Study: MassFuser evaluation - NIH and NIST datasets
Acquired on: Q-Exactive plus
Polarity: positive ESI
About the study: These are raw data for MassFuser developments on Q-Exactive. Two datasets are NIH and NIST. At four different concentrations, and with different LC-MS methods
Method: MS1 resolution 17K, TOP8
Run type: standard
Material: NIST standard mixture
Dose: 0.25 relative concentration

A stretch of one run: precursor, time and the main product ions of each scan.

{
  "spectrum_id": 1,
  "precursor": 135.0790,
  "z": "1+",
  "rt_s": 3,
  "productMz": [135.079, 95.060, 95.056, 94.053, 93.045, 84.032, 83.024],
  "height": [58, 3, 3, 89, 100, 9, 3]
}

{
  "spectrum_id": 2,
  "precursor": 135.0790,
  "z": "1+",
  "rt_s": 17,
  "productMz": [135.079, 95.061, 95.056, 94.053, 93.045, 84.032, 83.024, 68.037],
  "height": [61, 3, 3, 95, 100, 9, 3, 2]
}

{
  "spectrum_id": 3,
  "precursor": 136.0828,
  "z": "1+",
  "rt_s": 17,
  "productMz": [136.083, 134.071, 95.061, 95.056, 94.053, 93.045, 84.032, 83.024],
  "height": [9, 60, 3, 9, 73, 100, 12, 3]
}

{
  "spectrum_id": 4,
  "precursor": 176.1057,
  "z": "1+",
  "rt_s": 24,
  "productMz": [176.106, 161.082, 153.090, 136.083, 136.063, 135.079, 134.071, 120.056, 108.068, 95.060, 94.053, 93.045, 86.024, 83.061, 82.053],
  "height": [48, 5, 6, 5, 3, 100, 40, 4, 12, 11, 11, 5, 2, 3, 25]
}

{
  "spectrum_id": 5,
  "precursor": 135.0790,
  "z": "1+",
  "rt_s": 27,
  "productMz": [135.079, 95.060, 95.056, 94.053, 93.045, 84.032, 83.024, 68.037],
  "height": [62, 3, 3, 95, 100, 9, 3, 3]
}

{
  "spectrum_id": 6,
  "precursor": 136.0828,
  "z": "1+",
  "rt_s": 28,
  "productMz": [136.083, 134.071, 95.061, 95.056, 94.053, 93.045, 84.032, 83.024],
  "height": [10, 59, 3, 9, 75, 100, 12, 4]
}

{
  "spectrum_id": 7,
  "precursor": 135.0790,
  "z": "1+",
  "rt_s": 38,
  "productMz": [135.079, 95.060, 95.056, 94.053, 93.045, 84.032, 83.024, 68.037],
  "height": [58, 3, 3, 92, 100, 9, 3, 2]
}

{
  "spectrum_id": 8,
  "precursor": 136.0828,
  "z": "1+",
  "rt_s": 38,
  "productMz": [136.083, 134.071, 95.061, 95.056, 94.053, 93.045, 84.032, 83.024, 56.037],
  "height": [9, 58, 3, 9, 73, 100, 12, 3, 2]
}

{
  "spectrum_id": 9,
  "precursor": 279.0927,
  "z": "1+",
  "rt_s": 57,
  "productMz": [279.093, 256.910, 255.917, 255.882, 251.923, 237.908, 219.056, 214.923, 213.923, 200.918, 149.023, 84.960, 80.948],
  "height": [100, 3, 3, 4, 4, 18, 27, 11, 16, 4, 11, 4, 6]
}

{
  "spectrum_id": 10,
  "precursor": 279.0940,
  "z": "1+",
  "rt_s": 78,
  "productMz": [279.093, 256.909, 237.909, 228.914, 219.056, 218.930, 214.923, 213.924, 201.046, 200.919, 197.963, 149.024, 120.081, 84.960, 82.027, 80.948],
  "height": [100, 3, 13, 4, 26, 6, 4, 16, 3, 4, 3, 14, 5, 4, 3, 4]
}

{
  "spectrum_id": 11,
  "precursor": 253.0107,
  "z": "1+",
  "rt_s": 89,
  "productMz": [229.995, 229.933, 211.985, 206.980, 188.968, 154.019, 137.004, 136.008, 117.998, 116.002, 99.987, 97.992, 90.977, 58.961, 55.014],
  "height": [43, 8, 54, 14, 24, 27, 8, 100, 81, 12, 97, 6, 13, 39, 5]
}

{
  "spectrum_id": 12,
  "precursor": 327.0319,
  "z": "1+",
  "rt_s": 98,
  "productMz": [304.016, 286.005, 281.000, 263.993, 263.905, 262.989, 244.979, 217.039, 206.011, 199.028, 181.018, 163.006, 85.064, 59.889, 59.050, 53.039, 51.022],
  "height": [11, 11, 57, 5, 5, 100, 18, 5, 12, 73, 32, 5, 4, 4, 7, 3, 4]
}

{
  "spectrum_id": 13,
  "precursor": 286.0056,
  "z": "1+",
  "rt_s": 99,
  "productMz": [281.000, 268.983, 267.979, 263.903, 262.990, 244.981, 226.972, 225.969, 201.043, 199.028, 196.150, 181.017, 135.866, 117.058, 101.073, 69.094],
  "height": [61, 20, 76, 8, 87, 9, 19, 71, 5, 100, 5, 55, 4, 7, 5, 4]
}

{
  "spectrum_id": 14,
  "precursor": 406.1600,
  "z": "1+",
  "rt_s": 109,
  "productMz": [406.164, 211.091, 210.088, 182.056],
  "height": [96, 6, 100, 32]
}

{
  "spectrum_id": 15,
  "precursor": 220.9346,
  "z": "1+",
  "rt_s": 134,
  "productMz": [198.985, 198.001, 174.985, 150.848, 115.897, 97.950, 90.977, 90.955, 67.986],
  "height": [5, 19, 31, 3, 3, 3, 100, 3, 3]
}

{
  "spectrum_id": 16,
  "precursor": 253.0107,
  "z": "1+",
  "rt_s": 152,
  "productMz": [229.995, 226.006, 211.984, 206.979, 188.969, 154.018, 137.003, 136.008, 134.013, 129.958, 117.997, 115.964, 104.107, 99.987, 90.977, 58.961],
  "height": [35, 7, 36, 23, 32, 29, 6, 100, 8, 6, 70, 8, 6, 77, 11, 40]
}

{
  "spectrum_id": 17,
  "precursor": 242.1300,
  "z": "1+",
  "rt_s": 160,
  "productMz": [242.131, 200.971, 195.967, 186.068, 178.958, 177.956, 168.058, 159.969, 136.953, 118.943, 106.980, 90.948, 57.070],
  "height": [13, 5, 16, 36, 3, 36, 100, 3, 10, 6, 3, 4, 5]
}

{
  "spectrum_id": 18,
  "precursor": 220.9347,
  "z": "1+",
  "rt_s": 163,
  "productMz": [198.001, 174.984, 164.140, 163.076, 118.950, 90.977],
  "height": [14, 25, 3, 3, 2, 100]
}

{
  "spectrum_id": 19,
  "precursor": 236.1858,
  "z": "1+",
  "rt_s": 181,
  "productMz": [231.933, 219.934, 213.923, 212.946, 203.938, 201.923, 185.928, 183.912, 169.933, 99.987, 58.961, 55.935],
  "height": [13, 6, 100, 2, 15, 23, 3, 29, 14, 8, 3, 23]
}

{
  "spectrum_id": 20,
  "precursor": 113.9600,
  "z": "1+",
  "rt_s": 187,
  "productMz": [113.964, 108.958, 96.081, 91.001, 90.948, 80.035, 79.054, 72.937, 71.029, 70.066, 69.070, 55.935],
  "height": [12, 8, 21, 8, 45, 13, 5, 100, 54, 2, 4, 14]
}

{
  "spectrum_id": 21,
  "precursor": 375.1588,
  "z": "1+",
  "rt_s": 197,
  "productMz": [375.159, 178.087, 177.086, 176.082, 149.055, 148.087, 148.051],
  "height": [31, 3, 23, 100, 5, 8, 27]
}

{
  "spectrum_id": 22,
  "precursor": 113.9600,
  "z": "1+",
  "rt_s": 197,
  "productMz": [113.964, 108.958, 99.006, 96.081, 91.001, 90.948, 90.001, 84.960, 80.035, 79.055, 72.937, 72.081, 71.930, 71.029, 70.065, 69.070, 55.935],
  "height": [14, 9, 5, 24, 6, 44, 5, 5, 12, 3, 100, 5, 2, 67, 3, 3, 19]
}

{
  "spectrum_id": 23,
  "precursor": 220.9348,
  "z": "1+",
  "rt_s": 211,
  "productMz": [198.985, 198.001, 174.985, 139.965, 133.101, 109.854, 107.883, 90.977, 81.070],
  "height": [4, 11, 32, 3, 3, 3, 3, 100, 3]
}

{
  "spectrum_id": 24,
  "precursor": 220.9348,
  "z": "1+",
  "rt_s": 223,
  "productMz": [213.060, 198.984, 198.001, 174.985, 119.049, 90.977, 84.960, 68.985, 67.083],
  "height": [3, 4, 12, 24, 4, 100, 5, 3, 3]
}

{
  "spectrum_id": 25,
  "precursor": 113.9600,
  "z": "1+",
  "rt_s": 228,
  "productMz": [113.964, 108.958, 96.081, 91.001, 90.948, 90.000, 80.035, 79.054, 72.937, 71.029, 70.065, 69.070, 55.935],
  "height": [13, 8, 24, 11, 45, 5, 15, 5, 100, 70, 5, 2, 16]
}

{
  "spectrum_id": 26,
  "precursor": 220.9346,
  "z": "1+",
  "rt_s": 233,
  "productMz": [198.001, 174.985, 90.977, 61.911, 56.087],
  "height": [16, 34, 100, 3, 3]
}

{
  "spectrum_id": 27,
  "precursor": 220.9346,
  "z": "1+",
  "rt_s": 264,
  "productMz": [198.002, 182.051, 174.985, 155.886, 90.977, 84.960],
  "height": [17, 3, 24, 3, 100, 3]
}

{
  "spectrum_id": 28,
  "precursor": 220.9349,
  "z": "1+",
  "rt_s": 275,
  "productMz": [205.937, 198.002, 190.960, 174.985, 145.184, 90.977, 84.960, 59.037],
  "height": [3, 12, 3, 25, 3, 100, 3, 2]
}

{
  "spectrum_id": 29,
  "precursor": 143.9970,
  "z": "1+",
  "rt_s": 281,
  "productMz": [134.013, 122.019, 121.966, 120.981, 120.024, 116.972, 102.970, 97.008, 88.023, 85.040, 84.960, 79.018, 70.013, 62.930, 59.061, 56.965],
  "height": [3, 64, 19, 8, 8, 4, 21, 5, 29, 5, 100, 55, 9, 2, 2, 8]
}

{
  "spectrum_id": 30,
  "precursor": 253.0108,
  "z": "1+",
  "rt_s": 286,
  "productMz": [229.995, 211.985, 206.980, 189.785, 188.968, 154.019, 153.194, 140.869, 136.008, 134.012, 117.998, 116.002, 115.964, 99.987, 90.977, 58.961],
  "height": [37, 29, 10, 7, 17, 30, 7, 7, 100, 10, 63, 9, 25, 78, 28, 35]
}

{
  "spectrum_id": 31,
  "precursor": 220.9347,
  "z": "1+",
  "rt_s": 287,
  "productMz": [198.001, 178.122, 174.985, 174.972, 94.934, 90.977],
  "height": [12, 3, 29, 4, 3, 100]
}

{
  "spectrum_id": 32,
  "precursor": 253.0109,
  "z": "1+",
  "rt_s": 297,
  "productMz": [229.996, 211.985, 188.969, 154.019, 137.004, 136.008, 134.013, 117.998, 116.002, 115.964, 109.136, 109.127, 99.987, 90.977, 72.975, 58.961],
  "height": [19, 44, 13, 18, 11, 100, 12, 81, 12, 20, 7, 9, 76, 9, 6, 44]
}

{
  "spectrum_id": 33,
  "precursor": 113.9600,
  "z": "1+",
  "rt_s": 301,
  "productMz": [113.964, 108.958, 100.024, 99.006, 96.081, 91.058, 91.001, 90.948, 90.001, 80.035, 79.054, 72.937, 72.081, 71.029, 69.070, 62.024, 55.935],
  "height": [10, 7, 4, 5, 20, 3, 13, 38, 6, 22, 5, 72, 4, 100, 5, 4, 13]
}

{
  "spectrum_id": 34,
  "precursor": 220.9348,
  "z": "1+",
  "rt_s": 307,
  "productMz": [199.019, 198.001, 174.985, 119.049, 90.977, 62.065, 57.955],
  "height": [3, 14, 25, 4, 100, 2, 2]
}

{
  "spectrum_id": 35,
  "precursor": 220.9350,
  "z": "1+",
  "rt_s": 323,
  "productMz": [198.001, 176.909, 174.985, 170.925, 90.977, 70.074, 50.916],
  "height": [14, 3, 21, 3, 100, 3, 2]
}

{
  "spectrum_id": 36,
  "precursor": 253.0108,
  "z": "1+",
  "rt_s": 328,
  "productMz": [229.995, 211.985, 206.978, 188.969, 179.866, 154.019, 137.003, 136.008, 133.976, 117.998, 115.964, 109.082, 99.987, 97.859, 90.977, 76.972, 58.961],
  "height": [15, 29, 7, 10, 7, 29, 6, 100, 6, 58, 26, 6, 61, 6, 15, 6, 15]
}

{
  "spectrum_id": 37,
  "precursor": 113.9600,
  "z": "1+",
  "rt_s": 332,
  "productMz": [113.964, 108.958, 99.006, 96.081, 91.001, 90.948, 90.001, 80.035, 79.054, 72.937, 72.081, 71.029, 70.065, 69.070, 55.935],
  "height": [10, 6, 6, 20, 14, 30, 7, 19, 2, 72, 4, 100, 4, 2, 9]
}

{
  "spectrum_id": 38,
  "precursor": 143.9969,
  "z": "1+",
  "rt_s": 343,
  "productMz": [134.013, 122.019, 121.966, 120.981, 120.024, 116.972, 103.956, 102.970, 97.008, 88.023, 85.040, 84.960, 79.018, 70.013, 62.930, 56.965],
  "height": [3, 65, 20, 8, 9, 4, 3, 20, 5, 28, 5, 100, 52, 10, 3, 8]
}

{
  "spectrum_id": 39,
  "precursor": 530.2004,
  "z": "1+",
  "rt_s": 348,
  "productMz": [484.170, 466.159, 444.147, 443.142, 426.135, 425.130, 407.118, 363.187, 345.175, 327.163, 213.969, 195.959, 190.953, 172.943, 154.932, 136.922],
  "height": [2, 3, 16, 100, 3, 43, 12, 6, 10, 3, 23, 36, 26, 40, 15, 4]
}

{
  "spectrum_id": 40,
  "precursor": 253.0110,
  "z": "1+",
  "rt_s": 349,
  "productMz": [238.192, 229.995, 225.913, 211.984, 206.978, 188.968, 154.019, 153.018, 148.977, 136.008, 117.997, 115.964, 99.987, 58.961],
  "height": [6, 36, 7, 33, 10, 11, 15, 7, 7, 100, 65, 15, 57, 15]
}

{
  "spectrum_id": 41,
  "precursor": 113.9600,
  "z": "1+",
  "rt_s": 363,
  "productMz": [113.964, 108.958, 100.024, 100.006, 99.006, 96.081, 91.001, 90.948, 90.001, 80.035, 79.054, 72.937, 72.081, 71.930, 71.029, 70.066, 62.024, 55.935],
  "height": [7, 4, 4, 4, 6, 14, 12, 24, 6, 19, 5, 61, 2, 2, 100, 5, 6, 12]
}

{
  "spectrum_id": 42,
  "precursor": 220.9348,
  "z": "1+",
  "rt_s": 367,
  "productMz": [198.001, 181.918, 174.985, 90.977, 80.884, 78.983, 63.013, 58.970],
  "height": [14, 3, 21, 100, 3, 3, 3, 3]
}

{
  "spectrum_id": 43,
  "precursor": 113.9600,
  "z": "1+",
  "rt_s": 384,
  "productMz": [113.964, 108.958, 100.024, 99.006, 96.081, 91.001, 90.948, 90.001, 80.034, 79.054, 72.937, 71.029, 70.065, 62.024, 55.935],
  "height": [5, 5, 2, 5, 16, 14, 24, 9, 21, 2, 56, 100, 2, 4, 14]
}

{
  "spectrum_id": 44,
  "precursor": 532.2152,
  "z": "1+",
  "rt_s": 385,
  "productMz": [506.960, 503.213, 486.182, 446.157, 445.158, 427.146, 365.204, 363.004, 347.189, 213.969, 195.959, 190.953, 172.943, 154.932, 136.921, 85.994, 62.966],
  "height": [6, 6, 9, 10, 80, 52, 8, 5, 11, 61, 100, 58, 90, 31, 10, 6, 4]
}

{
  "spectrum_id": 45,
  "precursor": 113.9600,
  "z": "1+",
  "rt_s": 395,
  "productMz": [113.964, 108.958, 100.024, 100.006, 99.006, 96.081, 91.001, 90.948, 90.001, 80.035, 79.054, 72.937, 72.081, 71.930, 71.029, 69.070, 62.024, 55.935],
  "height": [6, 7, 5, 2, 4, 21, 12, 30, 8, 18, 4, 60, 2, 2, 100, 5, 5, 14]
}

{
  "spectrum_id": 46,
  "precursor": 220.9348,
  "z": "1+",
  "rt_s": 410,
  "productMz": [198.046, 198.000, 174.985, 172.997, 90.977],
  "height": [4, 12, 28, 3, 100]
}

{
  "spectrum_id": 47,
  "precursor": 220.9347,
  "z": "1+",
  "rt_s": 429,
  "productMz": [198.000, 174.985, 124.834, 107.086, 90.977, 58.066],
  "height": [10, 16, 3, 3, 100, 2]
}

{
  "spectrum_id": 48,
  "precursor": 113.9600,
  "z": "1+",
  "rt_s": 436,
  "productMz": [113.964, 108.958, 100.024, 100.006, 99.006, 96.081, 91.001, 90.948, 90.001, 80.035, 79.054, 72.937, 71.029, 69.070, 62.024, 55.935],
  "height": [5, 2, 4, 2, 5, 14, 14, 17, 9, 19, 3, 39, 100, 4, 5, 11]
}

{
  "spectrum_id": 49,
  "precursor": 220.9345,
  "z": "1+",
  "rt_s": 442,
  "productMz": [198.001, 174.986, 161.061, 158.950, 127.838, 127.009, 118.124, 97.887, 96.988, 96.982, 93.073, 90.977, 84.960, 55.979, 55.976],
  "height": [16, 22, 4, 3, 3, 3, 3, 3, 4, 3, 3, 100, 3, 3, 3]
}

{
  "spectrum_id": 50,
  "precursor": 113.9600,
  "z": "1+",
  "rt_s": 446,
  "productMz": [113.964, 108.958, 100.024, 100.006, 99.006, 96.081, 92.000, 91.001, 90.948, 90.001, 80.035, 79.054, 72.937, 71.930, 71.029, 70.065, 62.024, 55.935],
  "height": [6, 4, 4, 4, 4, 15, 4, 14, 17, 8, 23, 4, 38, 4, 100, 4, 5, 11]
}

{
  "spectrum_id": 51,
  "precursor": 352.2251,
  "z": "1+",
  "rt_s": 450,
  "productMz": [257.894, 237.241, 236.237, 191.827, 189.198, 169.202, 93.070, 89.899, 82.065, 80.948],
  "height": [3, 11, 100, 2, 2, 2, 2, 2, 17, 4]
}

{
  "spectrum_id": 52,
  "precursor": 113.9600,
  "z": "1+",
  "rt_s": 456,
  "productMz": [113.964, 108.958, 100.006, 99.006, 96.081, 91.001, 90.948, 90.001, 80.035, 79.054, 72.937, 71.930, 71.029, 70.066, 69.070, 62.024, 55.935],
  "height": [6, 2, 5, 4, 12, 15, 17, 10, 22, 2, 44, 4, 100, 2, 4, 2, 12]
}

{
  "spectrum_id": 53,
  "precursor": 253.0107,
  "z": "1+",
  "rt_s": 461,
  "productMz": [229.994, 224.092, 214.939, 211.984, 206.978, 196.060, 188.968, 154.018, 143.156, 136.008, 117.997, 115.964, 99.987, 90.976, 84.999, 83.037, 58.961, 56.993],
  "height": [17, 13, 9, 17, 12, 10, 18, 18, 8, 100, 81, 41, 57, 14, 8, 7, 34, 5]
}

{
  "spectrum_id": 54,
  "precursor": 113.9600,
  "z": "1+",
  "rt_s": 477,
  "productMz": [113.964, 100.006, 99.006, 96.081, 91.001, 90.948, 90.001, 80.035, 79.055, 72.937, 71.029, 70.066, 62.024, 55.935],
  "height": [5, 2, 9, 13, 17, 15, 8, 24, 4, 34, 100, 4, 4, 10]
}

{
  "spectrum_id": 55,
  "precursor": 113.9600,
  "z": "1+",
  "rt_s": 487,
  "productMz": [113.964, 100.024, 100.006, 99.006, 96.081, 95.060, 91.001, 90.948, 90.001, 80.035, 79.054, 72.937, 71.930, 71.029, 70.066, 62.024, 55.935],
  "height": [5, 3, 5, 5, 12, 3, 12, 15, 9, 22, 4, 32, 4, 100, 4, 4, 12]
}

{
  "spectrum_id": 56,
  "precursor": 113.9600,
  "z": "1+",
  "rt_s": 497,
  "productMz": [113.964, 100.024, 100.006, 99.006, 96.081, 92.000, 91.001, 90.948, 90.001, 80.035, 79.054, 72.937, 71.930, 71.029, 70.065, 55.935],
  "height": [5, 5, 4, 7, 13, 2, 18, 15, 13, 22, 5, 29, 4, 100, 2, 9]
}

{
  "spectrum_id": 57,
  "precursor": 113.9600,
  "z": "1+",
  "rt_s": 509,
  "productMz": [113.964, 100.024, 100.006, 99.006, 96.081, 91.001, 90.948, 90.001, 80.034, 79.054, 72.937, 72.081, 71.929, 71.029, 70.065, 69.070, 62.024, 55.935],
  "height": [4, 4, 5, 9, 13, 19, 15, 12, 21, 2, 32, 4, 5, 100, 4, 2, 4, 10]
}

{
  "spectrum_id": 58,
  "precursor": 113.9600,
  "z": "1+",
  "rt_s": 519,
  "productMz": [113.964, 100.024, 100.006, 99.006, 96.081, 91.001, 90.948, 90.001, 80.035, 72.937, 71.930, 71.029, 62.024, 55.935],
  "height": [4, 4, 5, 6, 12, 17, 13, 16, 22, 32, 6, 100, 6, 11]
}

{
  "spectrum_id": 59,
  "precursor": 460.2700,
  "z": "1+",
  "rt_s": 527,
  "productMz": [427.198, 419.169, 409.932, 339.230, 283.168, 198.865, 135.080, 120.089, 119.086, 95.971, 54.025],
  "height": [3, 3, 3, 6, 11, 3, 30, 3, 100, 3, 3]
}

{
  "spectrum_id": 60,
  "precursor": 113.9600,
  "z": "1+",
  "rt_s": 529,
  "productMz": [100.024, 100.006, 99.006, 96.081, 91.001, 90.948, 90.001, 80.035, 72.937, 72.081, 71.029, 70.066, 62.024, 55.935],
  "height": [5, 5, 8, 16, 16, 12, 13, 17, 29, 4, 100, 3, 7, 9]
}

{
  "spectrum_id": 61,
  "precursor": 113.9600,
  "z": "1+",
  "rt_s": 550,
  "productMz": [113.964, 100.024, 100.006, 99.006, 96.081, 91.001, 90.948, 90.001, 80.035, 72.937, 71.930, 71.029, 70.065, 69.070, 55.935],
  "height": [3, 3, 6, 6, 10, 18, 11, 11, 22, 26, 3, 100, 4, 4, 8]
}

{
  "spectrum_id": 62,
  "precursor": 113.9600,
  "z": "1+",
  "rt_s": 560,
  "productMz": [113.964, 100.024, 100.006, 99.006, 96.081, 92.000, 91.001, 90.948, 90.001, 80.035, 79.055, 72.937, 72.081, 71.929, 71.029, 70.065, 62.024, 55.935],
  "height": [5, 5, 5, 8, 12, 4, 24, 12, 14, 25, 4, 27, 2, 3, 100, 4, 4, 8]
}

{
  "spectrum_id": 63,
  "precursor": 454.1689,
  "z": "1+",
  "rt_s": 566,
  "productMz": [454.170, 312.260, 190.791, 170.889],
  "height": [100, 32, 10, 8]
}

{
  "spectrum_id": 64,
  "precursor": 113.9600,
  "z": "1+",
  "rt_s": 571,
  "productMz": [113.964, 100.024, 100.006, 99.006, 96.081, 95.060, 91.001, 90.948, 90.001, 80.035, 72.937, 71.930, 71.029, 69.070, 62.024, 55.935],
  "height": [4, 3, 5, 6, 13, 3, 20, 11, 14, 18, 23, 5, 100, 4, 3, 8]
}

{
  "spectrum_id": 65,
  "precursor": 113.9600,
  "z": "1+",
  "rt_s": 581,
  "productMz": [100.024, 100.006, 99.006, 96.081, 91.001, 90.948, 90.001, 81.996, 80.035, 72.937, 72.081, 71.930, 71.029, 62.024, 55.935],
  "height": [5, 5, 8, 9, 15, 10, 14, 2, 17, 22, 4, 7, 100, 6, 9]
}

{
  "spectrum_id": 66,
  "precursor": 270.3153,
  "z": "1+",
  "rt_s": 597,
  "productMz": [270.315, 222.399, 182.788, 158.190, 83.145, 64.206],
  "height": [100, 2, 2, 8, 2, 2]
}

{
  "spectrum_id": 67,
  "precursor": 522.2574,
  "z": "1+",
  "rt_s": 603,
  "productMz": [522.256, 479.214, 461.202, 418.869, 388.086, 368.188, 234.995, 216.985, 214.989, 204.001, 185.990, 185.854, 167.980, 143.921, 142.948, 137.131, 124.938, 74.933],
  "height": [100, 10, 23, 5, 5, 6, 9, 10, 9, 10, 22, 5, 83, 5, 10, 5, 63, 5]
}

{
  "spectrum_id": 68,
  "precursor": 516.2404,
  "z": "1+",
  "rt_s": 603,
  "productMz": [516.236, 474.201, 473.198, 473.136, 457.230, 455.186, 337.205, 319.194, 228.979, 210.967, 197.984, 192.959, 183.084, 172.952, 154.942, 136.931, 104.107, 86.097],
  "height": [4, 14, 100, 5, 7, 35, 16, 16, 16, 23, 13, 4, 3, 12, 12, 4, 34, 5]
}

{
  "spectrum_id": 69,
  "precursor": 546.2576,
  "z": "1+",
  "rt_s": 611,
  "productMz": [546.257, 503.215, 485.207, 287.237, 242.018, 234.995, 234.975, 216.986, 214.989, 204.001, 203.181, 185.990, 185.077, 184.073, 167.980, 142.949, 124.938, 91.054],
  "height": [55, 5, 20, 4, 3, 21, 3, 14, 6, 16, 4, 32, 5, 28, 100, 13, 59, 4]
}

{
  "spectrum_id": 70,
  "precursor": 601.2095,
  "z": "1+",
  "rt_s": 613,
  "productMz": [494.151, 482.176, 394.795, 360.171, 359.167, 358.161, 340.149, 312.152, 271.940, 240.944, 238.964, 226.941, 213.956, 212.948, 188.924, 178.943, 165.972, 93.070],
  "height": [28, 13, 8, 25, 100, 48, 13, 12, 9, 32, 26, 11, 33, 25, 10, 8, 11, 9]
}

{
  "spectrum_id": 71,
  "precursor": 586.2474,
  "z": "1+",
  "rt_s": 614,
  "productMz": [497.197, 480.187, 479.188, 343.194, 285.311, 228.977, 210.968, 112.021, 99.882],
  "height": [25, 7, 100, 40, 5, 8, 6, 5, 5]
}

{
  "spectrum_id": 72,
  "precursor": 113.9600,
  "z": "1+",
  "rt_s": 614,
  "productMz": [100.024, 100.006, 99.006, 96.081, 95.060, 91.001, 90.948, 90.001, 80.034, 79.054, 72.937, 72.081, 71.930, 71.029, 62.024, 55.935],
  "height": [4, 3, 7, 8, 3, 17, 8, 11, 17, 4, 18, 3, 4, 100, 4, 7]
}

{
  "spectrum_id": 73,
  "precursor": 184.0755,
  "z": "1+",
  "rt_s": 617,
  "productMz": [184.073, 162.007, 161.969, 161.945, 143.997, 133.975, 132.967, 131.974, 125.000, 120.981, 117.980, 116.972, 115.964, 114.956, 113.964, 102.970, 86.096, 84.960],
  "height": [53, 31, 19, 10, 22, 9, 24, 8, 16, 8, 86, 48, 26, 45, 23, 20, 27, 100]
}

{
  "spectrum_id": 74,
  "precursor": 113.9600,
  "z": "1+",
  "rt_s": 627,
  "productMz": [100.006, 99.006, 96.081, 95.060, 91.001, 90.948, 90.001, 80.035, 72.937, 71.930, 71.029, 62.024, 55.935],
  "height": [6, 10, 10, 4, 17, 10, 17, 20, 19, 5, 100, 5, 7]
}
